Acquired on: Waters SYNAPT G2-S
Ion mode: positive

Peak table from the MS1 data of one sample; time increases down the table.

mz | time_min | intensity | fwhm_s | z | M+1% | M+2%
182.1169 | 10.22 | 4.0e2 | 24 | - | - | -
172.0966 | 10.22 | 3.7e2 | 32 | - | - | -
363.3100 | 10.22 | 3.6e2 | 21 | - | - | -
253.1419 | 10.22 | 2.1e2 | 33 | - | - | -
663.8504 | 10.28 | 1.0e3 | 17 | - | - | -
216.0146 | 10.28 | 1.0e3 | 17 | - | - | -
751.2272 | 10.28 | 8.6e2 | 113 | - | - | -
283.1753 | 10.28 | 6.6e2 | 113 | - | - | -
343.0147 | 10.28 | 6.4e2 | 40 | - | - | -
159.1136 | 10.28 | 6.4e2 | 40 | - | - | -
327.1977 | 10.28 | 6.2e2 | 85 | - | - | -
166.0863 | 10.28 | 4.8e2 | 33 | - | - | -
138.0914 | 10.28 | 3.9e2 | 48 | - | - | -
111.0914 | 10.28 | 3.5e2 | 21 | - | - | -
149.0603 | 10.28 | 3.4e2 | 40 | - | - | -
292.1890 | 10.28 | 3.3e2 | 17 | - | - | -
174.0894 | 10.28 | 3.0e2 | 32 | - | - | -
151.0957 | 10.28 | 2.6e2 | 25 | - | - | -
161.0927 | 10.36 | 1.2e3 | 17 | - | - | -
145.0975 | 10.36 | 1.1e3 | 37 | - | - | -
176.8752 | 10.36 | 1.0e3 | 20 | - | - | -
204.1231 | 10.36 | 1.0e3 | 12 | - | - | -
266.9987 | 10.36 | 7.8e2 | 48 | - | - | -
200.1027 | 10.36 | 7.7e2 | 17 | - | - | -
180.9987 | 10.36 | 6.9e2 | 25 | - | - | -
247.1644 | 10.36 | 6.0e2 | 24 | - | - | -
138.9504 | 10.36 | 5.6e2 | 20 | - | - | -
400.9811 | 10.36 | 4.9e2 | 28 | - | - | -
158.0819 | 10.41 | 1.1e3 | 17 | - | - | -
837.2307 | 10.41 | 1.0e3 | 133 | - | - | -
613.1809 | 10.41 | 8.5e2 | 178 | - | - | -
178.0585 | 10.41 | 7.1e2 | 85 | - | - | -
722.4985 | 10.41 | 7.0e2 | 21 | - | - | -
416.0358 | 10.41 | 6.7e2 | 186 | - | - | -
323.1956 | 10.41 | 6.7e2 | 73 | - | - | -
139.0502 | 10.41 | 6.6e2 | 32 | - | - | -
371.0993 | 10.41 | 5.4e2 | 45 | - | - | -
144.0477 | 10.41 | 5.2e2 | 68 | - | - | -
204.1142 | 10.41 | 5.2e2 | 37 | - | - | -
195.1857 | 10.41 | 4.8e2 | 153 | - | - | -
231.2519 | 10.41 | 4.6e2 | 56 | - | - | -
468.3870 | 10.41 | 3.9e2 | 33 | - | - | -
113.0711 | 10.41 | 3.0e2 | 20 | - | - | -
235.9131 | 10.41 | 3.0e2 | 17 | - | - | -
171.1131 | 10.49 | 5.3e2 | 28 | - | - | -
538.1606 | 10.49 | 5.2e2 | 57 | - | - | -
206.1381 | 10.49 | 3.7e2 | 28 | - | - | -
117.0554 | 10.49 | 3.3e2 | 28 | - | - | -
173.0796 | 10.55 | 7.4e2 | 40 | - | - | -
133.0636 | 10.55 | 6.0e2 | 322 | - | - | -
445.2622 | 10.55 | 4.2e2 | 61 | - | - | -
329.1916 | 10.55 | 2.7e2 | 20 | - | - | -
290.8837 | 10.61 | 8.6e2 | 44 | - | - | -
200.0406 | 10.61 | 7.8e2 | 37 | - | - | -
356.8546 | 10.61 | 7.7e2 | 15 | - | - | -
191.0758 | 10.61 | 7.2e2 | 28 | - | - | -
799.2496 | 10.61 | 6.9e2 | 98 | - | - | -
429.3165 | 10.61 | 5.2e2 | 48 | - | - | -
423.2195 | 10.61 | 5.1e2 | 81 | - | - | -
206.1252 | 10.61 | 4.2e2 | 57 | - | - | -
146.9258 | 10.61 | 3.6e2 | 40 | - | - | -
446.8455 | 10.69 | 1.1e3 | 20 | - | - | -
396.8494 | 10.69 | 7.6e2 | 20 | - | - | -
349.1821 | 10.69 | 6.2e2 | 33 | - | - | -
359.2396 | 10.69 | 4.5e2 | 53 | - | - | -
275.1069 | 10.69 | 3.5e2 | 37 | - | - | -
504.1043 | 10.69 | 3.2e2 | 37 | - | - | -
316.9207 | 10.75 | 1.0e3 | 28 | - | - | -
163.0602 | 10.75 | 8.9e2 | 17 | - | - | -
379.1934 | 10.75 | 6.8e2 | 45 | - | - | -
335.1660 | 10.75 | 6.7e2 | 25 | - | - | -
250.1298 | 10.75 | 6.2e2 | 57 | - | - | -
367.1963 | 10.75 | 5.3e2 | 21 | - | - | -
393.2093 | 10.75 | 4.2e2 | 40 | - | - | -
493.3843 | 10.75 | 3.8e2 | 28 | - | - | -
215.1270 | 10.75 | 3.4e2 | 48 | - | - | -
361.2082 | 10.83 | 1.2e3 | 17 | - | - | -
381.0778 | 10.83 | 1.0e3 | 25 | - | - | -
325.1123 | 10.83 | 8.0e2 | 20 | - | - | -
331.2081 | 10.83 | 7.9e2 | 77 | - | - | -
335.1248 | 10.83 | 7.8e2 | 37 | - | - | -
206.6532 | 10.83 | 6.4e2 | 97 | - | - | -
365.1342 | 10.83 | 5.6e2 | 52 | - | - | -
184.0921 | 10.83 | 4.7e2 | 53 | - | - | -
337.1026 | 10.83 | 4.5e2 | 53 | - | - | -
393.3005 | 10.83 | 3.7e2 | 61 | - | - | -
203.0527 | 10.89 | 7.8e2 | 28 | - | - | -
209.1646 | 10.89 | 7.6e2 | 37 | - | - | -
225.1458 | 10.89 | 5.2e2 | 28 | - | - | -
285.3334 | 10.89 | 5.1e2 | 106 | - | - | -
371.3271 | 10.89 | 4.5e2 | 32 | - | - | -
332.1834 | 10.89 | 4.2e2 | 61 | - | - | -
315.1761 | 10.89 | 3.9e2 | 41 | - | - | -
283.0474 | 10.97 | 1.1e3 | 117 | - | - | -
305.1574 | 10.97 | 1.0e3 | 40 | - | - | -
317.1920 | 10.97 | 9.2e2 | 15 | - | - | -
204.9128 | 10.97 | 8.8e2 | 20 | - | - | -
151.8618 | 10.97 | 3.8e2 | 101 | - | - | -
139.1233 | 10.97 | 3.2e2 | 37 | - | - | -
268.9734 | 10.97 | 3.1e2 | 20 | - | - | -
228.0899 | 10.97 | 2.8e2 | 20 | - | - | -
429.0871 | 11.02 | 7.1e2 | 201 | - | - | -
250.1266 | 11.02 | 6.5e2 | 28 | - | - | -
441.2964 | 11.02 | 4.7e2 | 126 | - | - | -
209.2013 | 11.02 | 4.7e2 | 68 | - | - | -
351.0949 | 11.02 | 4.1e2 | 61 | - | - | -
235.9131 | 11.02 | 3.9e2 | 52 | - | - | -
100.0759 | 11.02 | 3.0e2 | 28 | - | - | -
354.2846 | 11.08 | 5.1e2 | 73 | - | - | -
734.3886 | 11.08 | 4.5e2 | 17 | - | - | -
506.2762 | 11.08 | 3.9e2 | 41 | - | - | -
818.4543 | 11.08 | 3.6e2 | 20 | - | - | -
297.0441 | 11.08 | 3.5e2 | 20 | - | - | -
126.0544 | 11.08 | 3.1e2 | 37 | - | - | -
151.0971 | 11.08 | 2.7e2 | 65 | - | - | -
311.1766 | 11.16 | 9.0e2 | 20 | - | - | -
514.5357 | 11.16 | 7.6e2 | 44 | - | - | -
195.1131 | 11.16 | 5.6e2 | 68 | - | - | -
371.0631 | 11.16 | 5.4e2 | 37 | - | - | -
415.2534 | 11.16 | 4.6e2 | 33 | - | - | -
340.1600 | 11.22 | 9.8e2 | 17 | - | - | -
413.2654 | 11.22 | 9.6e2 | 90 | - | - | -
252.1961 | 11.22 | 5.4e2 | 100 | - | - | -
614.1783 | 11.22 | 3.3e2 | 48 | - | - | -
153.8601 | 11.22 | 2.8e2 | 37 | - | - | -
342.0171 | 11.30 | 6.7e2 | 210 | - | - | -
237.1963 | 11.30 | 6.3e2 | 80 | - | - | -
365.2765 | 11.30 | 5.6e2 | 78 | - | - | -
327.0771 | 11.30 | 4.5e2 | 24 | - | - | -
120.1019 | 11.30 | 3.6e2 | 122 | - | - | -
343.9913 | 11.30 | 3.5e2 | 24 | - | - | -
173.1287 | 11.30 | 3.2e2 | 72 | - | - | -
200.1405 | 11.30 | 3.0e2 | 24 | - | - | -
255.1350 | 11.36 | 1.1e3 | 15 | - | - | -
417.0385 | 11.36 | 7.7e2 | 53 | - | - | -
268.9783 | 11.36 | 6.3e2 | 250 | - | - | -
371.1011 | 11.36 | 4.4e2 | 231 | - | - | -
209.9144 | 11.36 | 3.8e2 | 45 | - | - | -
608.1554 | 11.36 | 3.3e2 | 24 | - | - | -
722.4997 | 11.44 | 6.4e2 | 40 | - | - | -
486.5047 | 11.44 | 6.1e2 | 25 | - | - | -
752.2317 | 11.44 | 4.9e2 | 105 | - | - | -
154.0866 | 11.44 | 4.9e2 | 88 | - | - | -
210.1122 | 11.44 | 4.4e2 | 61 | - | - | -
280.1391 | 11.44 | 4.1e2 | 37 | - | - | -
233.1626 | 11.44 | 4.0e2 | 45 | - | - | -
166.0866 | 11.44 | 3.3e2 | 33 | - | - | -
148.0965 | 11.44 | 2.8e2 | 113 | - | - | -
356.1905 | 11.50 | 8.9e2 | 28 | - | - | -
512.4130 | 11.50 | 6.8e2 | 85 | - | - | -
468.3874 | 11.50 | 5.0e2 | 72 | - | - | -
664.4524 | 11.50 | 4.8e2 | 113 | - | - | -
407.2291 | 11.50 | 4.7e2 | 45 | - | - | -
290.1746 | 11.50 | 4.2e2 | 41 | - | - | -
182.0818 | 11.50 | 3.9e2 | 93 | - | - | -
234.1858 | 11.50 | 3.9e2 | 85 | - | - | -
239.1464 | 11.50 | 3.5e2 | 48 | - | - | -
786.5986 | 11.50 | 3.4e2 | 35 | - | - | -
351.0984 | 11.50 | 3.3e2 | 98 | - | - | -
200.1302 | 11.50 | 3.0e2 | 70 | - | - | -
564.3572 | 11.50 | 2.9e2 | 37 | - | - | -
164.0921 | 11.50 | 2.8e2 | 53 | - | - | -
252.1690 | 11.55 | 8.6e2 | 44 | - | - | -
241.2352 | 11.55 | 8.0e2 | 279 | - | - | -
322.2131 | 11.55 | 5.5e2 | 202 | - | - | -
177.1121 | 11.55 | 5.1e2 | 275 | - | - | -
308.2296 | 11.55 | 3.1e2 | 41 | - | - | -
163.1158 | 11.63 | 5.9e2 | 68 | - | - | -
325.2125 | 11.63 | 4.8e2 | 35 | - | - | -
181.1330 | 11.63 | 4.6e2 | 133 | - | - | -
248.1623 | 11.63 | 4.4e2 | 117 | - | - | -
137.0457 | 11.63 | 4.1e2 | 32 | - | - | -
177.1264 | 11.63 | 3.4e2 | 28 | - | - | -
340.1962 | 11.69 | 8.5e2 | 186 | - | - | -
354.1747 | 11.69 | 5.7e2 | 97 | - | - | -
310.1480 | 11.69 | 4.0e2 | 65 | - | - | -
801.2373 | 11.69 | 4.0e2 | 24 | - | - | -
400.2171 | 11.69 | 3.6e2 | 25 | - | - | -
693.1801 | 11.69 | 3.3e2 | 48 | - | - | -
197.1293 | 11.69 | 2.8e2 | 28 | - | - | -
282.1537 | 11.77 | 9.9e2 | 25 | - | - | -
763.2139 | 11.77 | 9.4e2 | 53 | - | - | -
400.9840 | 11.77 | 4.5e2 | 80 | - | - | -
109.0762 | 11.77 | 3.9e2 | 57 | - | - | -
208.1347 | 11.77 | 3.4e2 | 32 | - | - | -
311.2031 | 11.77 | 3.3e2 | 65 | - | - | -
384.2207 | 11.77 | 3.0e2 | 41 | - | - | -
242.2836 | 11.77 | 2.7e2 | 77 | - | - | -
215.1270 | 11.77 | 2.1e2 | 37 | - | - | -
228.0888 | 11.83 | 6.8e2 | 100 | - | - | -
537.1644 | 11.83 | 6.4e2 | 203 | - | - | -
199.1802 | 11.83 | 5.3e2 | 72 | - | - | -
163.0756 | 11.83 | 4.4e2 | 113 | - | - | -
212.1645 | 11.83 | 3.9e2 | 57 | - | - | -
343.2311 | 11.83 | 3.8e2 | 15 | - | - | -
327.0780 | 11.83 | 3.7e2 | 28 | - | - | -
118.0652 | 11.83 | 3.2e2 | 24 | - | - | -
130.0502 | 11.91 | 9.7e2 | 17 | - | - | -
226.1439 | 11.91 | 8.6e2 | 275 | - | - | -
280.0953 | 11.91 | 8.1e2 | 40 | - | - | -
